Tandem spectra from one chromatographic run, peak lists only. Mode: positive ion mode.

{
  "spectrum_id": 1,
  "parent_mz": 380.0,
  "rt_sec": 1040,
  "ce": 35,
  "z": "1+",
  "peaks": [[311.9, 100], [311.1, 43], [310.0, 11]]
}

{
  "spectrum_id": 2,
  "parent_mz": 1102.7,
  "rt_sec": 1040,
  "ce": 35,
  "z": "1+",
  "peaks": [[1084.7, 31], [1083.6, 5], [1074.5, 5], [1044.5, 35], [1043.8, 8], [989.5, 5], [971.6, 4], [893.2, 6], [892.3, 4], [666.2, 100], [665.1, 61], [648.4, 24], [647.4, 16], [633.1, 5], [608.3, 9], [607.3, 5], [536.2, 6], [504.2, 5], [487.3, 5], [486.2, 22], [485.4, 14], [339.1, 10]]
}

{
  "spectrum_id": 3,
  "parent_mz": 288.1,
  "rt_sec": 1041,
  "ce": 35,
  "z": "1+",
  "peaks": [[278.3, 3], [270.0, 44], [177.0, 79], [145.1, 3], [138.2, 43], [112.1, 100], [95.1, 45]]
}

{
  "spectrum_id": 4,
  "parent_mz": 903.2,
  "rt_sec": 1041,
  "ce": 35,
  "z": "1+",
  "peaks": [[551.2, 11], [389.1, 100]]
}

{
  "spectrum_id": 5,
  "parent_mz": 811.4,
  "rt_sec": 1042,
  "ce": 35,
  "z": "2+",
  "peaks": [[1222.5, 12], [1221.6, 6], [1166.5, 6], [1165.5, 15], [1164.5, 11], [1066.4, 7], [1065.3, 6], [995.5, 4], [994.4, 4], [793.5, 11], [788.9, 4], [788.2, 12], [738.0, 6], [736.8, 100], [728.4, 4], [727.7, 3], [723.6, 6], [722.7, 14], [681.4, 6], [680.3, 68], [666.9, 6], [666.1, 17]]
}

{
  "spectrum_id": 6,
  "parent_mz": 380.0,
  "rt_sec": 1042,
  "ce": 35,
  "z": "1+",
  "peaks": [[311.9, 100], [311.0, 34], [310.0, 10]]
}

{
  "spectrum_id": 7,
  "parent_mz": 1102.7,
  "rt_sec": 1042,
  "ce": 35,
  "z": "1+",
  "peaks": [[1084.6, 40], [1083.5, 6], [1044.4, 34], [1043.5, 5], [989.6, 4], [988.4, 4], [971.3, 6], [893.3, 11], [892.2, 6], [874.6, 4], [666.3, 100], [665.2, 79], [648.3, 20], [647.3, 19], [637.1, 4], [608.3, 11], [607.3, 8], [504.2, 6], [487.3, 7], [486.3, 19], [485.4, 24], [339.2, 9]]
}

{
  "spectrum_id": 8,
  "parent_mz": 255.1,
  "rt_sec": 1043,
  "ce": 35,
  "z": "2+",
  "peaks": [[308.1, 82], [246.5, 13], [233.1, 3], [232.1, 2], [223.5, 4], [202.1, 100], [179.1, 13], [148.1, 3], [130.1, 3]]
}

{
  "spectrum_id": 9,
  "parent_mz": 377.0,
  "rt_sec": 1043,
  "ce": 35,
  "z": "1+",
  "peaks": [[309.0, 100], [307.9, 70]]
}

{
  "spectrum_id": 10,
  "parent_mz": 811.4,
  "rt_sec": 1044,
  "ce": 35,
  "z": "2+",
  "peaks": [[1222.5, 9], [1221.3, 9], [1166.5, 6], [1165.5, 15], [1164.4, 22], [1066.4, 6], [1065.4, 9], [994.3, 6], [794.0, 4], [793.2, 9], [788.5, 16], [787.7, 8], [737.4, 18], [736.6, 100], [727.6, 8], [723.5, 4], [722.6, 17], [681.0, 13], [680.1, 73], [667.0, 5], [666.1, 23], [308.3, 4]]
}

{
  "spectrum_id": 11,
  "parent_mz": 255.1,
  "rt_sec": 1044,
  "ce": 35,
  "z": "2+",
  "peaks": [[308.1, 80], [246.6, 13], [233.1, 4], [232.1, 3], [223.6, 4], [202.1, 100], [179.2, 11], [148.2, 2], [130.1, 3]]
}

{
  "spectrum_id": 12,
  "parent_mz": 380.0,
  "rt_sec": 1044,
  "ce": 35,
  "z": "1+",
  "peaks": [[311.9, 100], [311.0, 28], [310.0, 8]]
}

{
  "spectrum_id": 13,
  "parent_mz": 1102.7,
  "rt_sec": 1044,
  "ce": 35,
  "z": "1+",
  "peaks": [[1084.6, 28], [1044.4, 30], [1043.2, 7], [989.3, 5], [893.3, 8], [892.5, 8], [860.3, 4], [666.3, 100], [665.2, 73], [648.4, 24], [647.2, 14], [632.2, 3], [608.4, 7], [607.5, 6], [537.2, 3], [505.4, 4], [504.3, 4], [487.1, 3], [486.2, 13], [485.2, 18], [372.3, 5], [339.3, 7]]
}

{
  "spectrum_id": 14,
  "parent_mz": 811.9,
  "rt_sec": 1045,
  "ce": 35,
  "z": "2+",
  "peaks": [[1223.5, 6], [1222.5, 14], [1221.5, 4], [1166.5, 15], [1165.5, 24], [1164.6, 13], [1067.5, 5], [1066.4, 12], [1065.4, 7], [995.5, 6], [793.7, 9], [788.7, 27], [737.4, 64], [736.7, 100], [728.5, 7], [727.7, 4], [723.1, 23], [722.4, 5], [681.0, 42], [680.2, 66], [667.1, 14], [666.2, 25]]
}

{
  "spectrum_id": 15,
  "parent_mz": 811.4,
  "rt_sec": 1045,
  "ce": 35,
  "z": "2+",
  "peaks": [[1222.5, 8], [1221.4, 11], [1166.6, 5], [1165.5, 15], [1164.5, 20], [1066.5, 5], [1065.4, 8], [995.4, 3], [994.4, 4], [793.2, 8], [788.9, 3], [788.1, 18], [737.4, 15], [736.5, 100], [728.6, 3], [727.7, 6], [723.0, 15], [722.3, 11], [681.0, 10], [680.0, 70], [667.0, 4], [666.1, 25]]
}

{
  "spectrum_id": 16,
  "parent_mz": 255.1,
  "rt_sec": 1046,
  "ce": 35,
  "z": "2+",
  "peaks": [[308.0, 87], [246.7, 12], [233.2, 3], [232.2, 3], [223.6, 5], [202.1, 100], [179.0, 13], [148.1, 3], [130.2, 4]]
}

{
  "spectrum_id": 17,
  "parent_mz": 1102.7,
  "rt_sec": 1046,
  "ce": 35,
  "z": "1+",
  "peaks": [[1084.6, 48], [1074.5, 4], [1044.5, 23], [1043.9, 9], [989.2, 4], [971.4, 7], [893.3, 6], [892.4, 11], [746.5, 7], [666.2, 100], [665.2, 70], [648.3, 29], [647.2, 22], [608.4, 12], [607.3, 11], [536.1, 7], [515.2, 4], [487.1, 6], [486.2, 29], [485.2, 17], [357.2, 4], [339.0, 5]]
}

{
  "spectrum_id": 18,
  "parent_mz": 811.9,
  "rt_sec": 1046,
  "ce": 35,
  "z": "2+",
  "peaks": [[1223.5, 6], [1222.5, 9], [1221.5, 4], [1166.4, 8], [1165.5, 16], [1164.4, 8], [1067.4, 3], [1066.4, 6], [1065.4, 5], [794.5, 4], [793.7, 6], [789.3, 3], [788.5, 15], [737.9, 8], [737.0, 100], [728.1, 6], [723.0, 16], [681.0, 28], [680.2, 48], [667.0, 8], [666.3, 15], [665.7, 4]]
}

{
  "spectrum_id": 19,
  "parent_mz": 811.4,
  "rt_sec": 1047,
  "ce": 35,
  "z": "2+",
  "peaks": [[1222.5, 10], [1221.4, 10], [1166.5, 4], [1165.5, 17], [1164.5, 22], [1066.4, 7], [1065.4, 10], [995.5, 3], [994.4, 4], [794.1, 3], [793.2, 7], [788.5, 14], [787.7, 9], [737.5, 18], [736.6, 100], [727.6, 5], [722.9, 13], [722.3, 11], [680.8, 14], [680.0, 72], [666.2, 27], [308.2, 4]]
}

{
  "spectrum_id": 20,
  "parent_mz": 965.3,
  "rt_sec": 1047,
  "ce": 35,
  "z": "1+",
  "peaks": [[947.5, 12], [946.5, 4], [941.2, 3], [933.0, 15], [920.2, 5], [897.3, 4], [832.8, 16], [809.6, 4], [780.9, 3], [747.8, 7], [735.3, 4], [652.8, 4], [640.2, 3], [625.1, 9], [613.5, 3], [565.2, 7], [509.0, 25], [457.4, 5], [389.3, 2], [382.9, 3], [347.1, 100], [332.3, 16]]
}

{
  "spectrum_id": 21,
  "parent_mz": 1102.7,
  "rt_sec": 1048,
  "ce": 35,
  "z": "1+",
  "peaks": [[1084.5, 38], [1044.2, 33], [893.4, 14], [892.4, 10], [891.7, 7], [746.2, 4], [745.1, 4], [666.3, 100], [665.3, 81], [648.2, 22], [647.2, 21], [633.2, 5], [632.2, 5], [608.2, 10], [607.2, 19], [514.4, 5], [505.2, 4], [504.2, 11], [487.3, 5], [486.2, 14], [485.3, 18], [339.2, 10]]
}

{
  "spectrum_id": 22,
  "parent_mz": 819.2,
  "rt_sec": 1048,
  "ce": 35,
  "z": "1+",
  "peaks": [[801.4, 3], [786.5, 11], [778.1, 5], [744.5, 2], [736.6, 5], [687.8, 2], [681.1, 2], [680.0, 12], [665.9, 6], [656.8, 16], [495.0, 39], [333.1, 100], [318.0, 8], [316.9, 5]]
}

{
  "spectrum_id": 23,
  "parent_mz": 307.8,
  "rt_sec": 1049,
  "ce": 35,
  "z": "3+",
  "peaks": [[425.8, 10], [411.9, 100], [397.8, 4], [347.4, 4], [298.7, 5]]
}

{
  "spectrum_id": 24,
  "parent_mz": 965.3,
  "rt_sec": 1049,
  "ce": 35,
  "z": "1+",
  "peaks": [[947.3, 9], [945.5, 9], [906.7, 10], [833.0, 22], [781.1, 9], [766.0, 4], [761.0, 4], [752.3, 5], [670.7, 3], [640.4, 5], [626.1, 2], [625.1, 10], [598.3, 4], [508.9, 22], [476.4, 9], [450.0, 7], [390.2, 6], [389.5, 4], [347.1, 100], [332.0, 31]]
}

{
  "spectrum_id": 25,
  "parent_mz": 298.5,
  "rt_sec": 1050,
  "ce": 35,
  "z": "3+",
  "peaks": [[426.3, 4], [425.7, 19], [411.9, 100], [403.1, 2], [397.8, 3], [387.7, 4], [380.9, 2], [347.3, 10], [289.2, 14], [282.7, 15], [273.3, 6]]
}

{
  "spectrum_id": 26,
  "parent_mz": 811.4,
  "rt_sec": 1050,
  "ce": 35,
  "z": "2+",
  "peaks": [[1222.5, 7], [1221.5, 9], [1166.5, 5], [1165.5, 16], [1164.4, 15], [1066.4, 8], [1065.4, 9], [995.5, 4], [994.4, 4], [794.1, 7], [793.4, 5], [788.8, 7], [788.0, 15], [737.4, 22], [736.6, 100], [727.7, 5], [722.6, 16], [681.0, 16], [680.3, 38], [679.7, 30], [666.5, 18], [665.8, 8]]
}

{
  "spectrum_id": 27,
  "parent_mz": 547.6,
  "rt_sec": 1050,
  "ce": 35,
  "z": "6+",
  "peaks": [[784.6, 15], [783.9, 20], [783.3, 15], [735.1, 8], [685.6, 18], [605.2, 33], [601.8, 8], [566.3, 15], [564.9, 100], [560.4, 7], [536.6, 7], [522.9, 38], [504.8, 23], [504.0, 46], [495.0, 21], [488.2, 8], [486.0, 9], [474.1, 19], [449.6, 7], [425.0, 37], [383.9, 12], [346.0, 13]]
}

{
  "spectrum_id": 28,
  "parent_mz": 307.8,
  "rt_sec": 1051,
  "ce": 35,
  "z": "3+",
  "peaks": [[426.3, 2], [425.7, 8], [411.8, 100], [397.8, 4], [347.3, 3], [298.6, 7], [292.2, 2]]
}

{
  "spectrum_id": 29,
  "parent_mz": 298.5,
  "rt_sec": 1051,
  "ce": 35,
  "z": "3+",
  "peaks": [[425.8, 24], [411.8, 100], [403.2, 3], [397.8, 3], [387.8, 3], [347.1, 9], [289.3, 13], [282.6, 12], [273.2, 7]]
}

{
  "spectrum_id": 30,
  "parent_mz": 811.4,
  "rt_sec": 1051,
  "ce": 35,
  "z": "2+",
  "peaks": [[1222.5, 14], [1221.4, 13], [1166.4, 8], [1165.5, 25], [1164.5, 31], [1066.4, 8], [1065.4, 15], [995.4, 6], [994.3, 8], [794.0, 7], [793.1, 11], [788.9, 8], [788.1, 24], [737.0, 100], [736.3, 83], [727.7, 9], [722.6, 33], [680.4, 65], [679.8, 52], [666.9, 7], [666.1, 36], [308.2, 7]]
}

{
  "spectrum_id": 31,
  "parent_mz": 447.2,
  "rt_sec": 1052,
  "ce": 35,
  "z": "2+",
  "peaks": [[438.4, 18], [433.4, 100], [430.1, 3], [426.3, 2], [424.3, 91], [417.3, 4], [416.3, 4], [415.6, 7], [411.4, 48], [410.5, 39], [402.8, 4], [401.9, 3]]
}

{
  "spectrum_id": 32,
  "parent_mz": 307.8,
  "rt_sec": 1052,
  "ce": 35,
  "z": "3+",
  "peaks": [[426.3, 3], [425.7, 8], [411.8, 100], [397.8, 5], [298.6, 5]]
}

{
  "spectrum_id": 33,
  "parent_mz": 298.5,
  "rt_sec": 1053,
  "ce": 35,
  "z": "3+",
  "peaks": [[425.8, 22], [411.9, 100], [403.3, 3], [397.8, 3], [387.8, 3], [347.2, 8], [289.3, 14], [282.6, 14], [273.3, 7]]
}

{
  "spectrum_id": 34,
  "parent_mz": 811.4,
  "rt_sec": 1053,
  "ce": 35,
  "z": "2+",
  "peaks": [[1222.5, 9], [1221.5, 9], [1166.4, 6], [1165.5, 15], [1164.5, 16], [1066.4, 6], [1065.4, 7], [994.4, 5], [793.6, 9], [792.7, 3], [788.3, 20], [737.4, 22], [736.6, 100], [728.6, 4], [727.6, 7], [723.0, 14], [722.3, 8], [681.0, 14], [680.1, 71], [666.5, 17], [665.8, 13], [308.1, 4]]
}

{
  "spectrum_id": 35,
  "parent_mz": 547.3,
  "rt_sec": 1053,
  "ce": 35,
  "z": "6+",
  "peaks": [[784.1, 32], [783.3, 24], [686.1, 19], [685.3, 14], [633.5, 10], [627.2, 12], [606.7, 12], [605.3, 44], [601.7, 16], [566.2, 20], [564.9, 100], [560.2, 11], [522.8, 35], [504.7, 26], [504.0, 47], [494.8, 27], [485.9, 12], [473.9, 23], [449.1, 9], [425.1, 46], [383.9, 8], [345.9, 9]]
}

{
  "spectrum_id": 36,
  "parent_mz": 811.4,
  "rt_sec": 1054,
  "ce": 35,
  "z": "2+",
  "peaks": [[1222.5, 8], [1221.4, 10], [1166.6, 4], [1165.4, 15], [1164.4, 19], [1066.5, 6], [1065.4, 9], [994.5, 4], [793.9, 4], [793.2, 6], [789.0, 4], [788.1, 18], [737.5, 19], [736.6, 100], [728.6, 4], [727.6, 6], [723.4, 6], [722.7, 19], [680.9, 11], [680.1, 74], [666.9, 6], [666.1, 25]]
}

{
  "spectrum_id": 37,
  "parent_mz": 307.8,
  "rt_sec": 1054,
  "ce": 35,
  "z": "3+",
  "peaks": [[426.4, 3], [425.7, 9], [411.8, 100], [397.8, 4], [347.2, 3], [298.7, 5], [292.1, 2], [280.0, 7], [266.0, 3], [244.0, 7], [202.1, 2]]
}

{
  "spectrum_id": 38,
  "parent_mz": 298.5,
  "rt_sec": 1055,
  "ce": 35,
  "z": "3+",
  "peaks": [[426.3, 5], [425.7, 17], [411.8, 100], [403.2, 3], [397.9, 4], [387.7, 3], [347.3, 10], [289.2, 15], [283.4, 3], [282.6, 14], [273.3, 6]]
}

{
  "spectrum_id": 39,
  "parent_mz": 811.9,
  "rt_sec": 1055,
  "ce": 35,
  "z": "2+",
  "peaks": [[1223.5, 6], [1222.5, 14], [1221.4, 5], [1166.4, 11], [1165.5, 23], [1164.5, 12], [1067.4, 3], [1066.4, 9], [1065.4, 6], [995.3, 3], [793.6, 10], [788.9, 9], [788.3, 15], [737.5, 39], [736.8, 100], [728.1, 9], [723.0, 25], [681.0, 25], [680.2, 73], [667.0, 9], [666.2, 23], [308.3, 4]]
}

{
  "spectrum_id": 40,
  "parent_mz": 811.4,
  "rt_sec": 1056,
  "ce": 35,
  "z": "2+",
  "peaks": [[1222.5, 9], [1221.5, 9], [1166.5, 6], [1165.5, 14], [1164.5, 19], [1066.4, 7], [1065.4, 9], [995.3, 3], [994.4, 6], [793.7, 9], [788.5, 12], [787.7, 6], [737.4, 18], [736.6, 100], [728.6, 4], [727.7, 6], [723.4, 5], [722.7, 19], [681.0, 12], [680.1, 71], [666.9, 4], [666.1, 24]]
}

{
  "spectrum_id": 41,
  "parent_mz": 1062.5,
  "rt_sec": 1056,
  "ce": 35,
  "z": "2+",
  "peaks": [[1951.6, 6], [1950.5, 14], [1949.5, 11], [1721.7, 9], [1232.4, 7], [1188.4, 6], [1105.4, 6], [1104.3, 15], [1044.8, 5], [1041.1, 8], [1040.3, 6], [1020.3, 9], [949.1, 100], [948.3, 95], [940.0, 46], [939.3, 30], [936.3, 6], [930.7, 5], [926.6, 7], [917.8, 5], [884.4, 11], [883.8, 17]]
}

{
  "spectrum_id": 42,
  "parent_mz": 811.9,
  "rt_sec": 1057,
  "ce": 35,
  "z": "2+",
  "peaks": [[1223.5, 9], [1222.5, 14], [1221.6, 5], [1166.5, 15], [1165.5, 29], [1164.5, 12], [1067.5, 6], [1066.4, 11], [1065.4, 6], [995.4, 6], [794.3, 7], [793.5, 14], [788.5, 28], [737.4, 65], [736.7, 100], [728.5, 6], [727.7, 5], [723.1, 21], [680.9, 45], [680.2, 73], [667.0, 12], [666.3, 24]]
}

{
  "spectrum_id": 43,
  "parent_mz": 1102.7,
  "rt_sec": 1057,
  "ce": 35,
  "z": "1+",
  "peaks": [[1084.6, 38], [1053.2, 3], [1044.3, 30], [1043.7, 4], [989.1, 5], [971.3, 6], [893.4, 10], [892.3, 10], [833.9, 5], [666.2, 100], [665.3, 77], [648.3, 30], [647.1, 18], [633.3, 7], [608.2, 8], [607.2, 10], [536.2, 10], [487.1, 9], [486.2, 26], [485.2, 21], [392.2, 4], [339.2, 4]]
}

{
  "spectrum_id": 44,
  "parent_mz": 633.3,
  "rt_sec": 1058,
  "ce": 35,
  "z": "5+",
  "peaks": [[749.2, 10], [746.6, 100], [745.8, 18], [744.8, 10], [742.0, 13], [739.0, 7], [726.2, 8], [720.7, 20], [717.9, 84], [713.4, 19], [620.9, 17], [619.6, 10], [617.5, 8], [615.8, 13], [614.5, 7], [610.7, 22], [607.2, 15], [599.6, 10], [597.5, 47], [596.2, 7], [593.8, 13], [591.5, 7]]
}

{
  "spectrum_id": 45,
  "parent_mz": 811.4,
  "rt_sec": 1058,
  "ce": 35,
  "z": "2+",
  "peaks": [[1222.5, 12], [1221.5, 15], [1166.4, 7], [1165.4, 20], [1164.5, 28], [1066.5, 8], [1065.4, 12], [994.4, 8], [793.9, 7], [793.0, 8], [788.0, 20], [737.0, 100], [736.3, 67], [727.7, 8], [722.7, 26], [680.9, 21], [680.0, 97], [671.2, 5], [667.0, 5], [666.3, 19], [665.7, 17], [308.1, 6]]
}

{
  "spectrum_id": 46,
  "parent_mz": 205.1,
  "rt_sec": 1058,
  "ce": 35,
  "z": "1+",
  "peaks": [[188.1, 100]]
}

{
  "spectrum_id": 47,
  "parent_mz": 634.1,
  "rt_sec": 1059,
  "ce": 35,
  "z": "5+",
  "peaks": [[763.3, 7], [758.7, 5], [746.6, 100], [745.1, 7], [742.1, 15], [726.2, 7], [721.6, 6], [719.1, 6], [718.1, 77], [717.3, 6], [714.0, 10], [713.2, 10], [621.1, 17], [618.4, 6], [617.5, 5], [615.6, 8], [611.0, 8], [607.2, 7], [603.7, 6], [597.8, 38], [597.1, 22], [593.9, 15]]
}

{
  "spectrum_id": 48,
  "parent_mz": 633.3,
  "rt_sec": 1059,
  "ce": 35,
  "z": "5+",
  "peaks": [[763.0, 11], [746.5, 100], [745.4, 13], [742.2, 9], [738.9, 6], [730.5, 11], [726.4, 7], [720.8, 8], [717.9, 74], [713.6, 12], [709.4, 6], [620.9, 21], [619.6, 12], [615.7, 8], [614.4, 7], [612.3, 7], [610.8, 21], [607.1, 8], [603.6, 7], [597.4, 40], [594.0, 15], [574.4, 9]]
}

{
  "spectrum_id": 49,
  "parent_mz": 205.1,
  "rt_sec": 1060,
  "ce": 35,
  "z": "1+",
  "peaks": [[188.1, 100]]
}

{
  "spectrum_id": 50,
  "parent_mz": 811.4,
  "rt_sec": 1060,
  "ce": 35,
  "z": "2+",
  "peaks": [[1222.5, 8], [1221.4, 9], [1166.6, 5], [1165.5, 12], [1164.5, 18], [1066.5, 6], [1065.4, 8], [994.3, 5], [794.0, 3], [793.1, 8], [789.0, 3], [788.1, 18], [737.4, 22], [736.6, 100], [728.6, 3], [727.7, 5], [723.0, 13], [722.3, 8], [681.0, 12], [680.0, 70], [666.9, 4], [666.1, 23]]
}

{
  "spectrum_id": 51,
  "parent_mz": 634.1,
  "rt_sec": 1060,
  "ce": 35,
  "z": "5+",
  "peaks": [[770.1, 12], [763.3, 16], [758.8, 7], [746.7, 100], [746.0, 30], [742.3, 21], [739.1, 12], [738.0, 7], [726.4, 10], [721.7, 7], [718.0, 100], [714.2, 8], [713.5, 17], [621.3, 14], [617.7, 14], [610.7, 13], [607.2, 9], [603.6, 8], [597.5, 59], [596.3, 9], [593.5, 9], [591.1, 7]]
}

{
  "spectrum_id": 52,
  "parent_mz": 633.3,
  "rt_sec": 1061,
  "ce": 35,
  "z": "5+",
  "peaks": [[763.0, 12], [758.9, 9], [748.9, 11], [746.5, 100], [745.8, 17], [744.8, 9], [742.0, 24], [738.9, 12], [734.3, 8], [720.8, 9], [717.9, 83], [713.6, 15], [709.4, 9], [620.9, 14], [619.5, 13], [617.6, 14], [614.5, 11], [607.1, 12], [603.5, 9], [597.5, 51], [596.4, 13], [593.9, 22]]
}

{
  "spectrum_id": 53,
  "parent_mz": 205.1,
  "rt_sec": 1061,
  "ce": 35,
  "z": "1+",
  "peaks": [[188.0, 100]]
}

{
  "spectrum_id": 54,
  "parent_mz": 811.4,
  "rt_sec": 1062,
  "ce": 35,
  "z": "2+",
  "peaks": [[1222.5, 8], [1221.5, 11], [1166.4, 5], [1165.4, 14], [1164.4, 20], [1066.4, 6], [1065.4, 11], [994.3, 4], [793.8, 4], [793.0, 7], [789.0, 5], [788.1, 15], [737.4, 15], [736.6, 100], [727.6, 6], [723.5, 4], [722.6, 17], [680.9, 9], [680.0, 72], [666.9, 4], [666.1, 23], [308.1, 4]]
}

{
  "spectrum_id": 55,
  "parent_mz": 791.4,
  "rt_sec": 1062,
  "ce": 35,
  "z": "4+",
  "peaks": [[994.7, 58], [974.1, 86], [973.5, 38], [956.9, 78], [956.0, 28], [951.1, 39], [911.9, 27], [776.6, 27], [775.9, 32], [774.1, 35], [763.4, 66], [758.5, 85], [754.2, 73], [751.8, 28], [749.6, 32], [746.6, 100], [745.2, 46], [742.2, 63], [730.9, 59], [726.3, 34], [713.0, 34], [614.6, 29]]
}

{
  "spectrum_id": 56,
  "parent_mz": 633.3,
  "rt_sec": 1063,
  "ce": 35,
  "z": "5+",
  "peaks": [[762.9, 10], [754.4, 7], [749.0, 8], [746.6, 100], [745.2, 14], [742.2, 17], [738.0, 10], [734.0, 8], [720.6, 8], [717.9, 82], [716.1, 7], [713.5, 21], [621.1, 18], [617.6, 13], [614.5, 10], [610.9, 13], [607.1, 11], [603.4, 10], [598.5, 8], [597.6, 25], [597.0, 23], [594.0, 16]]
}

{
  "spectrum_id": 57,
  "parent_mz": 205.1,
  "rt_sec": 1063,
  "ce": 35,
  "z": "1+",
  "peaks": [[188.1, 100]]
}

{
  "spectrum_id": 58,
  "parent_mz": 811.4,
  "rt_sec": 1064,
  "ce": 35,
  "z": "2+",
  "peaks": [[1222.5, 7], [1221.5, 11], [1166.5, 6], [1165.4, 17], [1164.5, 19], [1066.4, 7], [1065.4, 10], [995.4, 4], [994.4, 4], [793.2, 10], [788.8, 4], [788.1, 14], [737.5, 22], [736.6, 100], [727.6, 4], [723.6, 5], [722.6, 19], [680.9, 18], [680.1, 64], [667.0, 4], [666.1, 20], [308.2, 4]]
}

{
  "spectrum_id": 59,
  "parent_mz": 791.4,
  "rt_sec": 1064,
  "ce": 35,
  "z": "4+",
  "peaks": [[1017.2, 30], [993.5, 23], [974.1, 67], [968.1, 34], [956.7, 59], [951.2, 32], [921.1, 23], [778.6, 26], [776.1, 37], [773.9, 27], [767.4, 30], [765.4, 24], [763.2, 56], [758.4, 47], [754.0, 62], [749.3, 41], [746.5, 100], [745.4, 28], [742.2, 51], [730.9, 29], [729.9, 25], [614.5, 30]]
}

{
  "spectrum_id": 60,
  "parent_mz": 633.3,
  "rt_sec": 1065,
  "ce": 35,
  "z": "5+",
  "peaks": [[769.8, 13], [763.2, 13], [758.6, 9], [746.6, 100], [745.7, 27], [744.9, 9], [742.2, 22], [741.4, 11], [730.2, 8], [720.8, 10], [717.9, 90], [713.5, 14], [621.2, 13], [614.4, 8], [610.8, 11], [607.2, 12], [603.4, 10], [599.8, 12], [597.4, 42], [596.3, 11], [593.9, 16], [591.7, 7]]
}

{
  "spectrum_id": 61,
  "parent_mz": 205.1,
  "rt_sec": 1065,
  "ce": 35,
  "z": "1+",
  "peaks": [[188.1, 100]]
}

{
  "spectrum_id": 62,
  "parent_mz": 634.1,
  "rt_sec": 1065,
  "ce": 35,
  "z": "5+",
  "peaks": [[769.6, 6], [748.7, 9], [746.7, 100], [745.7, 7], [742.2, 19], [730.5, 10], [720.7, 9], [718.1, 65], [717.5, 19], [713.5, 18], [621.1, 17], [619.5, 8], [617.7, 9], [615.4, 8], [610.9, 14], [606.8, 7], [603.4, 7], [598.1, 6], [597.5, 44], [596.5, 12], [593.9, 24], [581.4, 10]]
}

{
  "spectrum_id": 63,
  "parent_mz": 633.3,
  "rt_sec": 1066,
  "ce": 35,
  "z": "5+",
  "peaks": [[769.5, 11], [763.2, 8], [758.8, 8], [749.2, 12], [746.8, 77], [746.1, 40], [745.1, 12], [742.2, 15], [738.8, 10], [734.1, 8], [720.7, 10], [717.9, 100], [713.7, 23], [621.1, 20], [619.4, 8], [617.4, 15], [610.7, 15], [607.2, 21], [597.5, 47], [596.9, 8], [594.0, 20], [574.7, 13]]
}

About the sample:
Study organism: Spinacia oleracea
Instrument: LTQ-FT (Thermo Fisher Scientific)
Sample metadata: tissue: leaf; organism: Spinacia oleracea; cultivar: Wasesaradaakari; treatment: normal film
